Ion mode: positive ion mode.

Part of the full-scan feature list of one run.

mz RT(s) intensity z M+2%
938.8 1747 4.3e5 1 -
613.4 1750 3.2e6 - -
368.9 1750 2.2e6 - -
575.0 1750 7.3e5 - -
621.1 1750 6.0e5 1 -
669.0 1750 4.7e5 - -
632.8 1750 4.5e5 - -
613.1 1753 7.6e5 - -
696.7 1753 4.4e5 - -
983.9 1756 7.6e5 1 -
492.7 1756 4.5e5 - -
460.2 1764 8.3e5 - -
613.7 1770 2.4e6 - -
479.3 1770 4.6e5 - -
482.6 1775 1.0e6 - -
642.8 1778 5.5e5 - -
523.5 1801 1.4e6 - -
375.5 1801 5.4e5 - -
563.6 1804 9.5e5 - -
524.0 1810 5.8e5 - -
1101.3 1850 2.5e6 - -
734.7 1856 5.0e6 - -
1100.8 1856 2.3e6 1 9
747.1 1859 7.2e5 - -
560.6 1865 4.4e5 - -
460.6 1870 5.0e5 - -
734.1 1873 1.4e6 - -
611.9 1900 7.8e5 - -
459.3 1908 1.5e6 - -
576.9 1911 5.7e5 1 -
600.4 1928 2.0e6 - -
450.6 1934 3.4e6 - -
600.0 1981 9.7e5 - -
600.3 1996 1.1e6 - -
600.0 2010 4.6e5 - -
542.5 2013 2.0e6 - -
456.3 2040 9.3e5 - -
607.9 2040 4.3e5 - -
543.6 2043 4.3e5 1 -
609.1 2048 6.6e5 1 -
